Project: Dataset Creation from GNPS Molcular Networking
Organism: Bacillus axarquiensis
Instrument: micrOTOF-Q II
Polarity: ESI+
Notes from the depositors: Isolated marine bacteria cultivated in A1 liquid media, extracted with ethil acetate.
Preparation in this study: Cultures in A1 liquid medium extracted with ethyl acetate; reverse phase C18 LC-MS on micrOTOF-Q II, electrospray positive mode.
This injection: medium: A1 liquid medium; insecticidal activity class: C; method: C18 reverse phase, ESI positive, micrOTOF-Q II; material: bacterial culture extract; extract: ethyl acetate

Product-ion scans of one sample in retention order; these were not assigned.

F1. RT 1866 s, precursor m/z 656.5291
mz, int
175.1298, 87
273.2408, 440
274.2581, 118
309.1852, 99
331.2816, 185
451.3308, 102
639.5345, 143
640.4865, 103
654.6003, 118
656.5228, 999

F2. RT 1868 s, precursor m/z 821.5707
mz, int
133.0806, 234
265.1571, 176
313.3091, 261
341.7700, 164
385.8081, 162
476.3094, 160
813.0485, 169
813.5571, 341
814.0675, 258
821.5660, 999

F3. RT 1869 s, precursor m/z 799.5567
mz, int
117.0930, 106
133.0869, 253
313.3077, 187
341.7801, 95
353.2158, 105
357.3400, 112
791.0351, 154
791.5519, 262
792.0421, 175
799.5555, 999

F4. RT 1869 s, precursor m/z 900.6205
mz, int
102.0551, 734
300.7003, 796
313.2596, 624
323.1554, 874
488.1391, 859
558.4148, 890
565.3582, 718
575.3524, 640
859.5295, 890
887.5270, 999

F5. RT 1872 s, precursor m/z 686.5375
mz, int
133.0777, 15
301.2722, 28
357.1434, 17
539.4010, 15
648.4153, 14
666.5445, 12
669.5204, 18
671.4960, 14
684.5524, 17
686.5398, 999

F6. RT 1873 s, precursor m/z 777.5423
mz, int
117.0893, 156
133.0871, 214
313.3113, 320
342.2782, 144
357.3364, 153
363.7817, 168
769.0240, 222
769.5390, 294
770.0327, 161
777.5494, 999

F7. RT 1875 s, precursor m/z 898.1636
mz, int
117.0873, 843
133.0811, 359
387.2301, 302
389.2463, 791
447.2903, 411
505.3142, 375
621.4020, 562
679.4590, 999
737.5079, 390
883.6253, 390

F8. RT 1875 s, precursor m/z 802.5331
mz, int
156.1355, 319
262.2003, 417
270.7043, 479
291.2336, 407
292.7235, 999
308.7003, 325
358.7757, 330
393.7851, 376
425.3327, 458
475.3543, 422

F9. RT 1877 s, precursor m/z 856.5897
mz, int
95.0790, 391
109.0983, 458
111.1097, 999
339.3358, 401
415.2377, 290
485.2849, 328
616.4119, 290
778.0038, 362
848.5712, 348
849.1114, 299

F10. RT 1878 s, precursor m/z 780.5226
mz, int
133.0853, 222
298.1697, 89
300.2154, 97
309.2762, 999
311.2969, 85
551.3019, 107
767.5632, 190
771.4576, 103
772.0161, 105
780.5202, 349

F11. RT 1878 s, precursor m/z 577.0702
mz, int
97.0925, 841
283.1828, 798
283.2748, 611
309.1820, 783
327.1970, 992
353.2166, 892
383.3526, 877
397.2483, 690
441.2663, 798
563.4734, 999

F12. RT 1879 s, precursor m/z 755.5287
mz, int
117.0898, 108
133.0860, 270
295.6950, 86
313.3093, 208
357.3345, 179
363.7876, 85
747.0100, 347
747.5121, 314
748.0189, 144
755.5294, 999

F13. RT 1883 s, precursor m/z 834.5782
mz, int
109.0994, 265
111.1155, 146
133.0859, 220
313.2014, 151
339.3215, 297
420.8123, 143
826.5769, 266
827.0593, 226
828.0598, 165
834.5739, 999

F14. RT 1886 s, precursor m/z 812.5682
mz, int
95.0833, 220
109.0965, 170
133.0868, 436
295.6926, 279
339.3237, 304
353.2132, 143
383.3497, 166
804.5527, 677
805.0474, 303
812.5755, 999

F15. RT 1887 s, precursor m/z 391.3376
mz, int
101.0570, 228
108.0488, 786
133.0826, 396
136.0905, 264
149.0262, 223
275.2606, 218
283.2592, 999
284.2584, 416
317.2819, 223
375.3494, 233

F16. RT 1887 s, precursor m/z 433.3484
mz, int
277.2035, 230
283.2647, 999
287.1087, 125
295.2372, 298
296.2356, 120
347.2907, 165
365.3091, 233
395.3648, 140
397.3332, 130
417.3314, 185

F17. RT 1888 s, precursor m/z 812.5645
mz, int
111.1149, 260
117.0849, 230
133.0868, 597
309.1904, 202
339.3218, 225
340.3216, 179
383.3522, 202
804.5506, 570
805.0562, 406
812.5690, 999

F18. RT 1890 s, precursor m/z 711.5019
mz, int
133.0845, 433
313.3113, 328
341.7782, 157
357.3350, 263
363.7909, 149
590.8671, 166
702.9836, 500
703.4943, 448
703.9880, 216
711.5056, 999

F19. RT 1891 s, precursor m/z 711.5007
mz, int
117.0900, 195
133.0849, 611
313.3083, 318
341.7727, 139
357.3354, 243
590.8616, 144
702.9891, 381
703.4898, 357
703.9969, 173
711.5018, 999

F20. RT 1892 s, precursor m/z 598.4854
mz, int
117.0900, 27
265.1622, 16
301.2712, 98
323.2095, 20
345.2972, 20
411.3588, 193
412.3582, 70
451.3657, 16
491.3987, 23
598.4863, 999

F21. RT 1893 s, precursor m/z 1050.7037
mz, int
342.2016, 212
352.2491, 174
370.2563, 154
455.2897, 222
456.2881, 59
465.3344, 96
483.3380, 128
596.4292, 70
699.4626, 103
1050.7054, 999

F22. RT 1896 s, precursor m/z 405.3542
mz, int
97.0979, 239
107.0672, 221
109.0982, 275
110.0773, 287
262.1281, 239
270.0143, 239
283.2605, 999
297.2726, 233
299.2676, 239
330.0643, 227

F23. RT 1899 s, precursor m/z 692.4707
mz, int
117.0908, 280
133.0852, 999
313.3081, 337
357.3354, 256
681.4764, 519
681.9796, 195
689.4941, 334
689.9921, 767
690.4966, 370
692.4680, 309

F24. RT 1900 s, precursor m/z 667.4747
mz, int
117.0916, 275
133.0848, 853
265.1664, 299
309.1902, 390
313.3137, 999
357.3350, 733
546.8372, 313
658.9621, 427
659.4604, 447
659.9710, 260

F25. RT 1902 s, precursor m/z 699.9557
mz, int
119.0791, 558
133.0876, 512
262.1304, 500
309.2895, 999
310.2794, 774
313.3060, 746
357.3351, 709
503.3001, 530
682.4703, 681
697.5073, 675

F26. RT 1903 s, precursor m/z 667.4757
mz, int
117.0892, 349
133.0856, 999
265.1626, 276
313.3104, 547
353.2151, 219
357.3346, 455
546.8353, 217
658.9593, 536
659.4683, 352
667.4768, 690

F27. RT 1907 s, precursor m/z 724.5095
mz, int
117.0882, 201
133.0842, 495
265.1639, 104
339.3235, 225
383.3517, 185
590.8610, 133
715.9942, 354
716.4982, 395
717.0046, 230
724.5118, 999

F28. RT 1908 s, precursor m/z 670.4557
mz, int
117.0894, 541
133.0840, 999
265.1671, 293
309.1881, 345
313.3114, 483
357.3367, 420
659.4641, 569
667.4766, 266
667.9791, 477
668.6050, 276

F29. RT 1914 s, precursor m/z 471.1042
mz, int
116.0476, 124
268.0321, 58
286.0405, 104
291.2637, 32
309.0449, 32
309.2804, 35
328.3031, 25
397.1549, 34
469.3513, 90
471.1038, 999

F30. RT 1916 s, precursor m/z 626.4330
mz, int
117.0880, 288
133.0852, 999
299.0634, 122
309.1950, 160
313.3093, 294
355.0674, 355
357.3368, 244
371.0994, 496
397.2431, 119
615.4360, 164
